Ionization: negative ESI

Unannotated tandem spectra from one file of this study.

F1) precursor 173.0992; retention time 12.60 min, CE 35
	111.0308;100
	129.0387;14
	130.0962;3
	154.9905;3

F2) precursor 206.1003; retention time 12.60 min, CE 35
	88.0469;100
	80.9711;11
	125.0709;5
	162.9967;5
	161.8636;4
	125.8835;3
	161.0591;2
	96.9675;2
	163.0902;2
	89.0505;2

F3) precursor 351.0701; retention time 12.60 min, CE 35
	283.0005;100
	284.0380;22

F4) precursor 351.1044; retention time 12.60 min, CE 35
	283.0528;100
	283.9973;13
	272.1193;4
	272.1897;3

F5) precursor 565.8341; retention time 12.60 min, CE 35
	445.8833;100
	467.8653;82
	446.9932;50
	330.8413;19
	331.9511;18
	468.0648;16
	353.0218;13
	212.0018;10
	497.2391;9
	352.8226;8
	446.8859;8
	548.6740;8
	543.1898;6
	463.7373;5
	216.9085;4
	497.0672;3

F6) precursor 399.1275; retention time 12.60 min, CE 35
	223.0946;100
	381.1160;55
	205.0838;40
	339.1055;35
	341.0401;14
	338.0091;13
	311.0579;13
	265.1050;12
	356.0194;12
	193.0347;11
	263.0895;11
	305.1001;10
	290.9933;9
	224.0978;8
	163.0367;8
	197.0061;8
	203.0682;7
	281.1000;7
	154.9954;6
	355.0614;6
	175.0241;6
	383.1211;6
	113.0237;5
	382.1144;5
	212.9483;5
	355.1380;4
	221.0790;4
	340.1089;4
	267.0684;4
	355.0114;3
	261.0739;3
	206.0870;3
	293.1001;3
	344.8243;3
	283.0814;3
	233.0786;3

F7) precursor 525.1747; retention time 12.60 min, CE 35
	349.1271;100
	350.1306;15
	175.0429;6

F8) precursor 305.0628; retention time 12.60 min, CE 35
	123.0566;100
	163.0918;50
	207.0858;35
	203.0211;25
	174.9726;20
	139.0531;16
	96.9691;15
	287.0501;14
	225.0982;13
	101.0338;11
	179.0883;6
	124.0601;6
	164.0952;4
	223.0822;3
	208.0893;3
	135.0190;3

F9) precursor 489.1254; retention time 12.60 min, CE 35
	313.0924;100
	294.8484;41
	314.0957;11
	357.8027;9
	212.0018;8
	443.9029;7
	390.7736;7
	368.7881;6
	409.8903;6
	421.8412;5
	369.0827;4
	370.0773;4
	232.8739;4
	425.8856;4
	420.8417;4
	409.7385;3
	175.0240;3
	391.7676;3
	416.7824;2
	431.1877;2

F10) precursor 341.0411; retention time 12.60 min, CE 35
	283.0819;100
	284.0853;12
	113.0238;4
	175.0243;3

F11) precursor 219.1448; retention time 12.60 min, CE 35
	201.1322;100
	129.1042;64
	155.1224;10
	202.1357;8
	83.0215;4
	130.1077;4
	102.0658;3
	101.0338;2
	139.0530;2

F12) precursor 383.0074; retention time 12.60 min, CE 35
	339.0167;100
	340.0198;12
	364.9964;5
	256.9391;3
	321.0067;2
	184.9542;2
	116.9279;2
	274.9495;2

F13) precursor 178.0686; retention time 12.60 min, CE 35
	133.9696;100
	133.9643;17

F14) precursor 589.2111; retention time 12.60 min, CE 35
	283.1114;100
	284.1150;11
	413.1626;3
	305.0955;2
	481.1431;2

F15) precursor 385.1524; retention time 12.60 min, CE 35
	175.0431;100
	113.0368;88
	209.1034;69
	296.0285;40
	367.1399;28
	248.9858;11
	316.9608;9
	321.0368;9
	341.0530;9
	341.0307;9
	145.9462;8
	340.0219;8
	209.0671;7
	193.0553;7
	210.1071;7
	316.9804;6
	191.0913;5
	305.0977;5
	368.1435;4
	176.0465;4
	316.9227;4
	157.0307;4
	316.9047;3
	302.0974;3
	367.0002;3
	342.1200;3
	114.0401;2

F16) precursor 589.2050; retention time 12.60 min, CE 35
	283.1051;100
	284.1089;11
	413.1566;3
	305.0893;2
	481.1369;2

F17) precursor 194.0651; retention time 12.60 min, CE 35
	150.0402;100

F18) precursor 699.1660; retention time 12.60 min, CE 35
	360.0693;100
	338.0874;15
	361.0727;10
	424.9763;4

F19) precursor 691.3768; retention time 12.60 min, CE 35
	345.1824;100
	346.1860;13

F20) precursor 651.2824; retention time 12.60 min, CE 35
	345.1827;100
	283.1040;16
	346.1865;13
	605.1691;10
	497.1022;8
	606.1729;3
	367.1681;3

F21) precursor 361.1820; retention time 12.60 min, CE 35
	343.1582;100
	113.0322;98
	185.1331;79
	175.0386;61
	344.1626;50
	301.1550;41
	193.0508;34
	250.0860;33
	249.0825;23
	343.2050;19
	157.0263;18
	325.1572;15
	251.0875;14
	167.1208;13
	342.1567;12
	269.1623;12
	285.1588;11
	256.1591;8
	129.0287;6
	117.0275;6
	281.1273;6
	186.1367;6
	345.1654;6
	302.1582;5
	225.1315;4
	114.0354;4
	300.1527;4
	95.0197;4
	137.1069;4
	199.1497;4
	131.0442;3
	251.1499;3
	273.1029;3
	176.0417;3
	184.0522;3
	344.2101;3

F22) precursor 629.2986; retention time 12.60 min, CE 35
	345.1828;100
	346.1865;15
	283.1042;12

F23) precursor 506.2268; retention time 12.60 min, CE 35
	283.1051;100
	488.2136;100
	175.0374;91
	330.1788;76
	470.0600;58
	489.2170;19
	395.0928;18
	331.1819;13
	345.1840;10
	282.0220;9
	471.0632;9
	446.2408;8
	298.1495;8
	471.1000;5
	439.1608;5
	157.0248;5
	488.9823;5
	486.1039;4
	398.0440;4
	176.0407;4
	336.0380;3
	253.0912;3

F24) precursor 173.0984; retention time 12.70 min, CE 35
	111.0919;100
	129.1043;10
	112.0954;3
	93.0433;2

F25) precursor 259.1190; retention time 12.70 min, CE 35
	215.0713;100
	216.0803;12
	241.0633;10

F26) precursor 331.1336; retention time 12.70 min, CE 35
	113.0336;100
	175.0399;36
	251.1150;16
	285.0914;16
	263.1271;11
	313.1936;10
	313.1561;9
	95.0213;8
	251.0788;8
	313.1345;6
	263.0755;5
	193.0519;5
	312.1808;5
	155.0843;4
	129.0297;4
	114.0368;4
	99.0162;4
	313.1193;4
	243.1270;4
	201.1133;4
	162.0367;3
	267.1481;3
	287.9492;3
	157.0274;3
	287.1172;2
	303.0103;2
	160.8556;2
	117.0286;2
	245.1435;2
	249.0621;2

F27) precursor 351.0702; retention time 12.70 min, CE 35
	283.0346;100
	284.0039;12
	272.1027;4

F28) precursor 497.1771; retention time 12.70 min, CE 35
	369.1173;100
	389.0401;23
	479.1638;22
	193.0690;21
	321.1283;18
	370.1207;13
	175.0414;6
	451.1342;5
	480.1671;5
	327.0336;4
	223.0140;4
	272.9502;4
	451.0311;3
	388.9738;3
	326.9656;3
	393.0870;3
	351.1054;3
	390.0438;2
	285.0200;2
	168.9977;2
	265.0283;2
	322.1318;2

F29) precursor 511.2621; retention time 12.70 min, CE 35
	335.2136;100
	336.2173;16
	396.0476;6
	193.0494;4
	335.1058;3
	175.0368;3

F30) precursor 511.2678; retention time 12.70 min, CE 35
	335.1675;100
	336.1460;18

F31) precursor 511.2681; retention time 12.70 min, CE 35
	335.1123;100
	336.1028;16
	174.9802;4

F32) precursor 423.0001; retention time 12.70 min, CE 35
	380.0197;100
	283.0816;16
	314.9761;12
	352.0245;11
	246.9912;9
	314.9152;8
	368.0199;7
	315.9513;5
	223.9407;5
	269.9461;4
	343.0661;4
	218.9880;4
	403.0271;4
	369.0208;3
	198.9650;3
	378.0272;3
	226.9598;3
	378.0023;3
	404.9889;2
	284.0852;2
	368.8433;2

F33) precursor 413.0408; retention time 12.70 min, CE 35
	366.9987;100
	368.0108;15

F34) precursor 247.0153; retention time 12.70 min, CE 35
	203.0210;100
	123.0565;63
	167.0506;11
	204.0247;7
	124.0600;5
	96.9690;2

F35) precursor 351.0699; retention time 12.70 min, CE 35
	283.0819;100
	284.0852;12

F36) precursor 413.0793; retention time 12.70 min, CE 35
	367.0691;100
	368.0729;13
	345.1881;6
	259.0020;3

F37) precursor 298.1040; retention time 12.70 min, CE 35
	180.0505;100
	181.0546;3
	218.0665;3

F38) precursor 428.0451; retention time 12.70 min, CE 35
	338.0412;100
	384.0503;36
	383.0429;34
	245.9704;18
	339.0450;14
	171.9633;10
	355.0461;7
	356.0507;4
	229.9744;4
	385.0547;3
	262.0183;2
	361.1846;2
	320.0290;2
	184.9724;2

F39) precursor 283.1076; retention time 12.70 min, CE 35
	113.0332;100
	175.0396;29
	85.0357;15
	95.0210;15
	265.0953;8
	99.0163;4
	114.0367;4
	103.0116;3

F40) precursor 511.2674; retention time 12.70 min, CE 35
	335.2195;100
	336.2232;16
	193.0554;3
